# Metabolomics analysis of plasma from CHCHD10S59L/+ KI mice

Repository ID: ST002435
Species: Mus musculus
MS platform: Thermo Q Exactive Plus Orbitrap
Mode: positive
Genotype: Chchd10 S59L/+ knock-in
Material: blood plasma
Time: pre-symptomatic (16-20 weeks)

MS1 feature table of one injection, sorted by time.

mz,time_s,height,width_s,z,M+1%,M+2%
420.886,382,3.6e5,9,-,-,-
88.076,382,1.9e6,36,1,6,-
70.066,382,4.2e5,12,-,-,-
218.920,382,3.5e5,13,-,-,-
319.151,383,1.5e6,6,1,13,-
364.123,383,1.1e6,3,1,17,-
327.117,383,6.1e5,5,1,15,-
83.061,383,1.3e6,34,1,6,-
176.129,383,6.6e5,2,1,11,-
223.142,383,1.1e6,4,-,-,-
173.079,383,4.7e5,13,-,-,-
59.061,383,4.0e5,9,-,-,-
61.041,383,7.6e5,10,-,-,-
140.071,384,1.0e6,4,1,9,-
216.923,385,9.9e5,15,-,-,-
114.092,386,4.5e5,5,-,-,-
618.440,386,4.2e5,2,1,39,10
211.070,387,9.8e5,1,-,-,-
543.428,387,5.8e5,3,1,31,-
114.067,387,4.2e5,21,-,-,-
475.366,388,2.3e6,3,1,31,5
301.213,388,3.9e5,5,1,19,-
288.172,388,3.4e5,3,1,15,-
274.202,388,5.0e5,5,-,-,-
150.078,389,1.1e6,3,1,7,-
246.207,390,1.1e6,3,-,-,-
352.260,390,3.2e5,3,1,19,-
545.444,391,4.0e5,6,1,36,10
230.064,392,8.5e5,3,1,8,-
215.176,393,4.2e5,4,-,-,-
80.949,393,1.0e6,7,-,-,-
114.067,393,7.3e5,15,-,-,-
170.118,393,5.9e5,2,-,-,-
86.061,393,5.7e5,11,-,-,-
115.087,393,3.4e5,4,-,-,-
347.232,393,6.1e5,2,1,19,-
375.211,393,5.7e5,2,1,22,-
312.042,393,1.6e6,7,-,-,-
314.281,393,6.1e5,3,-,-,-
327.117,393,4.4e5,3,1,15,-
329.143,395,6.4e5,5,-,-,-
397.131,395,6.0e5,5,1,17,-
273.218,395,3.2e5,4,1,22,-
185.165,395,8.2e5,3,1,12,-
342.141,396,8.7e5,1,1,12,-
61.041,396,7.4e5,15,-,-,-
210.111,396,9.5e5,1,-,-,-
375.211,396,7.9e5,1,-,-,-
347.232,396,6.6e5,1,-,-,-
325.250,396,6.1e5,1,-,-,-
446.249,396,3.3e5,1,-,-,-
579.429,397,5.8e5,4,1,34,-
246.207,397,1.2e6,3,1,14,-
90.977,397,5.9e5,5,-,-,-
86.061,398,5.5e5,7,-,-,-
116.108,399,2.4e6,3,-,-,-
545.444,399,4.0e5,5,-,-,-
131.090,400,6.8e5,13,-,-,-
170.118,400,1.0e6,1,1,8,-
104.108,400,7.3e5,2,-,-,-
210.111,400,6.8e5,1,-,-,-
325.250,400,5.8e5,1,1,17,-
375.211,400,4.8e5,1,1,22,-
211.070,401,1.0e6,2,1,5,-
347.232,401,6.6e5,2,1,17,-
120.081,401,6.6e5,6,-,-,-
112.076,401,5.5e5,11,1,8,-
319.151,401,5.4e5,4,1,14,-
342.141,401,4.3e5,1,-,-,-
200.090,401,1.1e6,5,-,-,-
360.227,401,9.7e5,5,-,-,-
249.161,401,8.0e5,3,1,16,-
86.061,401,5.4e5,2,-,-,-
70.066,401,3.8e5,20,-,-,-
74.097,401,1.5e6,11,-,-,-
421.342,401,5.7e5,2,1,24,-
227.049,401,4.9e5,4,1,7,-
72.082,402,1.1e6,9,1,5,-
172.095,402,1.1e6,5,1,9,-
362.021,402,6.6e5,4,1,12,-
429.102,402,4.1e5,3,1,19,-
497.090,402,3.3e5,3,-,-,-
119.050,402,2.2e6,5,1,9,-
147.044,402,1.4e6,5,1,12,-
95.050,402,6.1e5,5,-,-,-
118.066,402,5.8e5,5,1,11,6
122.097,403,1.9e6,19,-,-,-
114.092,403,4.8e5,18,-,-,-
375.211,403,3.8e5,2,-,-,-
437.316,403,3.3e5,2,1,26,-
242.020,403,1.8e6,2,1,9,7
86.061,404,5.8e5,5,-,-,-
376.201,404,1.2e6,3,-,-,-
409.943,404,3.6e5,2,-,-,-
579.429,404,4.3e5,3,1,39,13
87.101,404,4.9e5,2,-,-,-
526.294,404,4.2e5,4,1,43,-
363.206,404,3.4e5,4,1,18,-
425.917,405,6.6e5,3,1,15,30
87.101,405,4.6e5,4,-,-,-
